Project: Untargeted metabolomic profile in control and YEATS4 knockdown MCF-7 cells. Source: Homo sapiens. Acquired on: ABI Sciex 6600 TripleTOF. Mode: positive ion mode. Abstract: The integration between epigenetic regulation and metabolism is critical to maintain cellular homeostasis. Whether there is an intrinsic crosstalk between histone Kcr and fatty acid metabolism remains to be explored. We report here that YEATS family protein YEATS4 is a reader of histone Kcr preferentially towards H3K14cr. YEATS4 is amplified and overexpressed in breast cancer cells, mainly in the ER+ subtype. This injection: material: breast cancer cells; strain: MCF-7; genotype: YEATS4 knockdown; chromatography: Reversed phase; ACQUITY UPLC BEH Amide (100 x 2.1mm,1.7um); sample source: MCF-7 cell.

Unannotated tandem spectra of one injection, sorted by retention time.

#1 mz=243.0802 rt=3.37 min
strong (>30%): 98.979 156.045
medium (5-30%): 58.046 59.056 67.056 81.068 100.977 118.064 119.073 197.079

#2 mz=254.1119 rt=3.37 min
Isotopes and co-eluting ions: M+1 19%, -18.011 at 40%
strong (>30%): 120.087
medium (5-30%): 45.919 70.065 88.080 91.053 98.097 103.056 106.086 136.078 197.068

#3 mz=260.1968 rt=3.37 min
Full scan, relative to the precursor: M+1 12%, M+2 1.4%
strong (>30%): 85.031
weak (<5%): 43.055 57.035 60.082 71.086 98.979 99.083 144.105 201.121

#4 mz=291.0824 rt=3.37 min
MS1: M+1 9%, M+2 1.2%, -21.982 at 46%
strong (>30%): 159.034
medium (5-30%): 85.030

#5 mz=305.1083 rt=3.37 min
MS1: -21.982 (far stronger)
strong (>30%): 159.032
medium (5-30%): 134.921 146.921 178.904 221.050
weak (<5%): 43.039 46.069 90.024 95.030 114.138

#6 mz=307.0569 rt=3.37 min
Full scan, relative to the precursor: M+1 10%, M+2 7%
strong (>30%): 98.976 175.007 180.993 225.012 243.036
medium (5-30%): 46.021 54.067 147.857 183.886 188.010

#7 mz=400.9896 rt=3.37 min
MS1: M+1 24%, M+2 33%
strong (>30%): 89.922 96.123 98.953 109.916 132.908 133.080 149.908 159.034 256.969 268.933

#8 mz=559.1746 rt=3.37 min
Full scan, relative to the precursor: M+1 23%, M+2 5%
strong (>30%): 159.034 291.081

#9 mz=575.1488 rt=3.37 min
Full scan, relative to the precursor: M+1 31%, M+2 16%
strong (>30%): 291.081 307.055
medium (5-30%): 159.034 175.005
weak (<5%): 274.092 306.124 387.189 470.939 559.201

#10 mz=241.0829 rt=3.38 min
strong (>30%): 98.979
medium (5-30%): 154.050
weak (<5%): 54.989 71.954 116.993 118.066 119.080 137.022 141.014 165.013

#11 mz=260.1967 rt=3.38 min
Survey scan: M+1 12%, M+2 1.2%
strong (>30%): 85.031
weak (<5%): 60.082 71.089 98.977 99.082 144.108

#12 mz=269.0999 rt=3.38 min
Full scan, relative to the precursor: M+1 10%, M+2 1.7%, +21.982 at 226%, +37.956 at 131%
strong (>30%): 137.050
weak (<5%): 85.031 110.039

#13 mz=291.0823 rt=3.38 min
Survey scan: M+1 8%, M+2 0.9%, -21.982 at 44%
strong (>30%): 137.052 159.032
weak (<5%): 119.037

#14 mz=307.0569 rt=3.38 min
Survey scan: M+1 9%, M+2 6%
strong (>30%): 159.032
medium (5-30%): 175.006 225.016
weak (<5%): 54.962 98.984 137.996 181.027 198.984 246.830 288.848

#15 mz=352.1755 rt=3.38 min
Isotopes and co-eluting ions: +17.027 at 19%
strong (>30%): 84.084
medium (5-30%): 72.085 120.085 137.052 220.048 225.016
weak (<5%): 55.055 134.899 176.044 181.018

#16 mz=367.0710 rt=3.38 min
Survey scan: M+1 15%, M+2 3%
strong (>30%): 137.050 235.025
medium (5-30%): 84.080 98.979 99.093 174.995 176.150 193.009
weak (<5%): 59.062 88.096

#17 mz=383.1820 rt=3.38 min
strong (>30%): 115.092 137.047
medium (5-30%): 70.069 72.086 114.072 235.023
weak (<5%): 61.056 138.056 139.065 155.015

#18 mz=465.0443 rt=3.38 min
strong (>30%): 59.064 70.066 114.073 115.073 137.052 148.047 166.200 272.974 333.002 376.179

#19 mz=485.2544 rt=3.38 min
strong (>30%): 137.050
medium (5-30%): 58.927 72.080 86.938 121.944 150.058 217.168 235.031 239.843 285.139

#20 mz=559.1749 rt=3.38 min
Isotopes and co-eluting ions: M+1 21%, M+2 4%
strong (>30%): 159.034 291.081

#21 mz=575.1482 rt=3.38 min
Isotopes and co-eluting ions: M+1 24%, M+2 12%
strong (>30%): 291.081 307.054
medium (5-30%): 159.035
weak (<5%): 175.005

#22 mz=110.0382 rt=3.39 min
strong (>30%): 43.040 47.954 54.037 55.031 56.050 66.034 68.052 82.055 83.065 94.023

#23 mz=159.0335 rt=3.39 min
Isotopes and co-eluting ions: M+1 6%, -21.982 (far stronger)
strong (>30%): 54.985 98.980 110.037 119.039 137.049
medium (5-30%): 56.966 71.953 82.047 92.029 94.040

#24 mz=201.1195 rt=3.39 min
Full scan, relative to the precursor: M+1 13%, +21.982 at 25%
strong (>30%): 97.075 98.977
medium (5-30%): 56.052 58.998 60.052 71.959 83.004 99.982 101.011 111.011

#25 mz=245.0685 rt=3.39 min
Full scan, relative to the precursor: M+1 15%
strong (>30%): 142.035
medium (5-30%): 76.042 80.051 97.010 102.976 114.045 170.034
weak (<5%): 58.981 68.051 84.047

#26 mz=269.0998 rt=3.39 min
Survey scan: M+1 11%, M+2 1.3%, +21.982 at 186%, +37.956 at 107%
strong (>30%): 137.050

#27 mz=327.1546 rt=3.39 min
strong (>30%): 59.062 137.050
medium (5-30%): 42.034
weak (<5%): 98.987

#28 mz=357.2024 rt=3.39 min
strong (>30%): 72.082 89.108
medium (5-30%): 59.062 137.049
weak (<5%): 42.034 98.977 114.123 122.158 190.919 214.955

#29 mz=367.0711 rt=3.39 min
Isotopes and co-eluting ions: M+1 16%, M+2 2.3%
strong (>30%): 137.049 235.023
medium (5-30%): 72.083 89.111 98.979 99.095 174.995 176.148 253.028
weak (<5%): 54.988

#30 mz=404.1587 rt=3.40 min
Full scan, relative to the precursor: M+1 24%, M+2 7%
strong (>30%): 136.065 137.052
weak (<5%): 99.090 174.997 235.025 269.096 359.318

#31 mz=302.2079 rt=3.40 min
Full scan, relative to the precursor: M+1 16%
strong (>30%): 102.095 123.120
medium (5-30%): 81.074 84.084 98.979 104.063 128.113 200.981 260.970 302.210

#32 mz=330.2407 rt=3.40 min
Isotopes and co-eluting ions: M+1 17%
strong (>30%): 85.029 330.241
medium (5-30%): 60.081 81.071 86.098 98.987 102.095 103.043 137.055 145.058

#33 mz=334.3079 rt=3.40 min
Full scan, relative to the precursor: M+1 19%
strong (>30%): 47.925 60.057 67.052 71.051 81.070 85.025 86.098 138.969 147.086 280.269

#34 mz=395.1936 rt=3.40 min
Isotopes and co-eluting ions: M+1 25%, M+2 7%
strong (>30%): 127.100
medium (5-30%): 85.077 110.073
weak (<5%): 159.039

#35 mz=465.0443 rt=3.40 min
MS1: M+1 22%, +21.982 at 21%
strong (>30%): 127.101
medium (5-30%): 85.075 333.002
weak (<5%): 57.039 110.076 197.140 223.098 247.035 263.122 307.072

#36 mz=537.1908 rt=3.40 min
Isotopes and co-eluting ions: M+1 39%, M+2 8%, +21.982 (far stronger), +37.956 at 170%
strong (>30%): 137.050
weak (<5%): 147.069 221.089 222.100 243.290 268.120 269.101 281.055 282.062 342.031

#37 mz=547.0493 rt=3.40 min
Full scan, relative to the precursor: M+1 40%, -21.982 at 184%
strong (>30%): 137.049
medium (5-30%): 175.085 202.152 221.066 255.309 269.099 279.103 282.060 333.000 465.035

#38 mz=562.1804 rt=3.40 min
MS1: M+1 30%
strong (>30%): 159.032 291.091 292.084 293.091 465.035 502.029
medium (5-30%): 51.916 67.932 94.880 110.901

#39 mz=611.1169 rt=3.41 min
strong (>30%): 79.890 210.985 222.093 276.139 311.049 355.084 356.088 393.236 443.095 479.068

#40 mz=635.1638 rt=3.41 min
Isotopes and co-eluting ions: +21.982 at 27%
strong (>30%): 235.023 311.047 367.069 443.086
medium (5-30%): 65.074 77.884 120.142 174.158 439.107 575.132

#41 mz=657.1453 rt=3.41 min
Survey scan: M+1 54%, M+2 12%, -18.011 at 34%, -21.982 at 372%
strong (>30%): 53.997 87.104 179.800 235.027 389.069 443.095 465.078 597.117 612.939 657.141

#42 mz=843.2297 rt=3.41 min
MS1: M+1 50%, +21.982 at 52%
strong (>30%): 443.083 711.178 834.061 843.235
medium (5-30%): 211.925 217.085 219.213 267.920 327.806 333.023

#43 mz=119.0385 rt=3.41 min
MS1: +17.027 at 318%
strong (>30%): 41.987 43.055 43.959 45.046 47.960 58.067 59.054 65.019 67.029 92.030

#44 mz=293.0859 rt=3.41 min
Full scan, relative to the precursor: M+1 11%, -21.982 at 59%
strong (>30%): 159.037 160.038 161.035
medium (5-30%): 54.054 98.980 149.037 150.934 191.112 198.211 210.891

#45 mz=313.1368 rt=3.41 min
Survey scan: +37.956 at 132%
strong (>30%): 137.049
medium (5-30%): 45.046 181.012
weak (<5%): 56.963 91.051 95.085 97.031 98.977 136.062 138.057

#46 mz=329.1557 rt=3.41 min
strong (>30%): 60.056 98.988
medium (5-30%): 41.976 59.061 61.059 70.065 80.977 86.097 104.998 137.049

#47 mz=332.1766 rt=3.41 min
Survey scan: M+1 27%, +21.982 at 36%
strong (>30%): 159.032
medium (5-30%): 86.098 291.079
weak (<5%): 85.035 97.010 98.986 137.101 142.128 154.129 229.163

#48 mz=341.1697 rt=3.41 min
strong (>30%): 73.078
medium (5-30%): 56.052 159.032 196.953 214.962 258.980
weak (<5%): 95.922 98.976 100.972 280.994

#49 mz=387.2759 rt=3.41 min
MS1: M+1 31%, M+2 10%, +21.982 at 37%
strong (>30%): 56.051 72.082 83.043 86.101 136.065 137.055 171.155 189.135 190.080 199.146

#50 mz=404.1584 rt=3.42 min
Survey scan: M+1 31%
strong (>30%): 136.065 137.050
weak (<5%): 54.011 59.889 72.078 86.100 94.047 97.924 129.016 133.054

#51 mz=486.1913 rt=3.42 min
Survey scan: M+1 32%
strong (>30%): 137.050 145.083 218.101
medium (5-30%): 52.935 84.004 133.026 136.068 171.109 185.100 298.229

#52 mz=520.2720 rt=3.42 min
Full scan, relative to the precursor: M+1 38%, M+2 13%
strong (>30%): 252.180
weak (<5%): 66.989 89.060 132.932 137.052 196.230 218.090 249.802 251.003 266.092

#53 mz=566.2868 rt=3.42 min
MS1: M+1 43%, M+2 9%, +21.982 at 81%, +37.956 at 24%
strong (>30%): 120.084 165.106 246.150 252.177 276.146 321.149 393.233
medium (5-30%): 84.045 101.076 147.079

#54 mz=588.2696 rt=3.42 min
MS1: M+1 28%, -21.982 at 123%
strong (>30%): 588.273
medium (5-30%): 47.041 83.989 92.104 150.925 229.129 465.041 487.022 489.201 528.039

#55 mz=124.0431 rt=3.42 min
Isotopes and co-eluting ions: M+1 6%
strong (>30%): 78.036 80.052 124.043
medium (5-30%): 42.035 53.040
weak (<5%): 51.024 52.020 79.043 83.000 106.031

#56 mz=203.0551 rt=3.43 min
strong (>30%): 58.996 78.037 80.052 82.999 100.023 116.019 124.041
medium (5-30%): 53.039 86.995 118.000

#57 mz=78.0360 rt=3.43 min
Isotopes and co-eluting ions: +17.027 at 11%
strong (>30%): 41.040 42.028 44.073 47.017 47.905 49.001 58.142 60.771 61.435 61.579

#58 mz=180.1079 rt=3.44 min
strong (>30%): 56.965 93.059 108.087 180.107
medium (5-30%): 45.035 80.050 134.098 135.108 164.072 165.086

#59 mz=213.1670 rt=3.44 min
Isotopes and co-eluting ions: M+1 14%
strong (>30%): 43.020 47.064 56.967 81.052 85.977 93.060 97.068 98.977 113.109 180.106

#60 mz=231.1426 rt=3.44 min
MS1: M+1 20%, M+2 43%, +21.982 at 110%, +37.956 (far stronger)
strong (>30%): 86.098
medium (5-30%): 43.019 44.052 55.056 69.074 72.046 75.020 130.894 132.102 143.126

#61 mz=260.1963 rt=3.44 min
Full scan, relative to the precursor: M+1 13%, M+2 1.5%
strong (>30%): 85.030
medium (5-30%): 98.977
weak (<5%): 60.082 71.086 99.085 117.093 144.106 201.113 260.194

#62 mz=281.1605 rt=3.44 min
strong (>30%): 72.084 85.030 98.979 136.080 149.025 165.057 198.984
medium (5-30%): 55.059 60.085 144.106

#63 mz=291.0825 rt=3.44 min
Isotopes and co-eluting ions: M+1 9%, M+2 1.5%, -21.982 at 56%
strong (>30%): 159.032

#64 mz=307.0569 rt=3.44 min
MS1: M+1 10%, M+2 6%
strong (>30%): 159.034 175.006
medium (5-30%): 98.979 123.059 151.048 163.043 220.185 225.018 228.893 243.025

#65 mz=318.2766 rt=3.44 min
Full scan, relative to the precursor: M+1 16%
strong (>30%): 300.256 318.274
medium (5-30%): 59.052 65.989 88.076 98.979 106.093 130.892 214.964 234.926

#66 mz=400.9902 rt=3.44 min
strong (>30%): 136.066 159.026 214.962 256.971 282.998 300.271
medium (5-30%): 42.023 72.080 101.053 133.078

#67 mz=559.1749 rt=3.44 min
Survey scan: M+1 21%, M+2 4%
strong (>30%): 159.034 291.081

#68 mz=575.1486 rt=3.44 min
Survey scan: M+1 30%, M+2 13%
strong (>30%): 291.083 307.055
medium (5-30%): 159.035 175.006
weak (<5%): 46.971 146.856 292.065 324.299 350.859 470.939

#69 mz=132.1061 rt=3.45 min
strong (>30%): 40.985 41.912 43.019 43.926 44.050 48.922 49.899 58.036 62.929 69.072

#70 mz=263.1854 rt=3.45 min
strong (>30%): 104.996 217.180 231.077 232.091 245.099
medium (5-30%): 85.031 101.009 101.946 115.024 142.025

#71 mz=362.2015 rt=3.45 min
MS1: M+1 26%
strong (>30%): 136.063 147.084 260.968
medium (5-30%): 70.068 172.116 172.951 192.063 241.992 265.118
weak (<5%): 59.062

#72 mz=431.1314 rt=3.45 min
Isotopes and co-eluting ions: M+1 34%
strong (>30%): 59.061 136.063
medium (5-30%): 72.080 137.050 159.033 162.070 163.071 173.134 261.011 379.167

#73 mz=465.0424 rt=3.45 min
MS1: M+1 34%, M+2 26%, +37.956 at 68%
strong (>30%): 136.066 197.170 240.898 247.108 323.002 332.995 360.923
medium (5-30%): 72.079 73.048 155.879

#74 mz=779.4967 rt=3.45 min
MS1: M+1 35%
strong (>30%): 184.079 779.501
medium (5-30%): 42.065 43.923 126.096 176.816 185.983 199.817 200.764 701.531

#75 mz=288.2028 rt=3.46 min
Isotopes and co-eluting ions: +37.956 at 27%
strong (>30%): 72.086 86.100 87.049 96.977 109.097 164.162 185.165 186.900 190.161 228.893

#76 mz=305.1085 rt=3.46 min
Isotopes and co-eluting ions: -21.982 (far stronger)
strong (>30%): 90.055 120.954 134.902 146.922 161.910 167.036 178.901 180.045 193.945 214.033

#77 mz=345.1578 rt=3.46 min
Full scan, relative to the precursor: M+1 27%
strong (>30%): 104.998 136.081
medium (5-30%): 59.066 91.053 92.887 98.983 119.053 130.934 218.957 243.970

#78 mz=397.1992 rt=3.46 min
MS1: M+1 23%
strong (>30%): 129.107 137.050
medium (5-30%): 84.081
weak (<5%): 59.063 100.078 114.099 127.097 128.084 210.171 256.985

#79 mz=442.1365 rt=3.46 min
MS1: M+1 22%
strong (>30%): 159.030 174.041 291.081
medium (5-30%): 137.053 256.976
weak (<5%): 59.052 129.102 258.971 268.235 315.909

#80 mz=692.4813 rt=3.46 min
strong (>30%): 174.050 184.082 521.206 692.477
medium (5-30%): 152.174 159.028 168.206 172.144 199.192 202.092

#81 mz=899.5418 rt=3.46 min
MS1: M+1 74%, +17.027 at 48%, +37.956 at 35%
strong (>30%): 69.906 167.114 180.917 187.943 188.243 193.132 294.233 573.522 702.510 710.916

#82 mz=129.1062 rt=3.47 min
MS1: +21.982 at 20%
strong (>30%): 84.085
medium (5-30%): 56.050 67.055 70.068 82.058 83.061
weak (<5%): 41.040 55.053 68.051 68.887

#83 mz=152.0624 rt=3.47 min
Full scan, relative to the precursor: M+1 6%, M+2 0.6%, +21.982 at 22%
strong (>30%): 110.037 135.036
medium (5-30%): 43.029 55.031 80.026 82.042 107.037 152.061
weak (<5%): 109.055 134.051

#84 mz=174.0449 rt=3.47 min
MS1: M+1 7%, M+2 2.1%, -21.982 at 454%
strong (>30%): 110.040 130.067 135.034 152.058 157.078
medium (5-30%): 55.056 56.052 80.050 119.074 156.072

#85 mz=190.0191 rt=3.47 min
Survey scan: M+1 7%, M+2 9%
strong (>30%): 41.038 57.073 67.066 71.056 91.058 110.095 112.940 114.912 118.067 124.971

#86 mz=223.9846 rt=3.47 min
strong (>30%): 73.078 87.044 98.979 100.981 121.068 124.076 125.029 136.075 142.045 146.102

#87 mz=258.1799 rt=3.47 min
strong (>30%): 85.031 98.980
medium (5-30%): 99.982 154.938 172.949 213.996
weak (<5%): 59.050 60.084 71.954 80.053

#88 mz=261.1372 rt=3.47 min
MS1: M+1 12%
strong (>30%): 85.031 98.979 132.018
medium (5-30%): 86.006 93.071 95.093 97.011 121.064 137.040 198.099

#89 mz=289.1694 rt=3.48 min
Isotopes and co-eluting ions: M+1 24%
strong (>30%): 136.065
medium (5-30%): 56.049 90.039 107.085 154.127 159.037 172.951 226.143 289.173
weak (<5%): 58.073

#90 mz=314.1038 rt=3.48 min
strong (>30%): 137.050
medium (5-30%): 97.031 136.062
weak (<5%): 46.067 119.042 130.948 150.066 164.063 178.084 214.966

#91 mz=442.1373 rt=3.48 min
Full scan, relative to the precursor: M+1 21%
strong (>30%): 159.032 174.045 291.083
medium (5-30%): 137.049
weak (<5%): 91.965 97.031 175.125 256.976 258.976 315.894

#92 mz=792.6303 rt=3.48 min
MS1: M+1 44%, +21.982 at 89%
strong (>30%): 159.033 174.045 291.076 312.909 792.638
medium (5-30%): 107.926 138.016 141.071 141.850 197.948

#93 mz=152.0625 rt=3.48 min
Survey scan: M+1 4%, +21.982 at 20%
strong (>30%): 110.039 135.036
medium (5-30%): 82.044 152.061
weak (<5%): 55.030 80.026 93.013 107.040 109.055 134.048

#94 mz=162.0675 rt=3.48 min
strong (>30%): 110.039 135.034
medium (5-30%): 44.052 56.050 70.068 73.011 82.040 107.039 134.071 152.063

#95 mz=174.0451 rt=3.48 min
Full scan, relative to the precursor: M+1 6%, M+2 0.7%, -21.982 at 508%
strong (>30%): 60.082 68.048 69.071 81.057 86.097 88.924 90.036 92.057 108.059 130.075

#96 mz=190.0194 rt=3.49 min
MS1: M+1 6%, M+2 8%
strong (>30%): 57.074 81.063 84.086 118.076 121.039 125.931 130.067 131.046 132.033 146.060

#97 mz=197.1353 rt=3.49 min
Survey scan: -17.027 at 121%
strong (>30%): 135.032 152.061
medium (5-30%): 46.066 110.037
weak (<5%): 109.053 134.048

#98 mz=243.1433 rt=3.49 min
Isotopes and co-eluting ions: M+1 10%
strong (>30%): 84.047 86.097 135.036 152.058
medium (5-30%): 54.991 98.976 100.981 109.053 110.045 132.109

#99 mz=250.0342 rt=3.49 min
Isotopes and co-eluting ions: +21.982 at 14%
strong (>30%): 98.977 152.061 190.004
medium (5-30%): 99.093 101.064 136.065 147.006 172.002 172.984 208.015

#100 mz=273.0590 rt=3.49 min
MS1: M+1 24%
strong (>30%): 56.048 98.979 104.076 122.088 152.063 264.834
medium (5-30%): 45.906 61.921 87.027 119.088
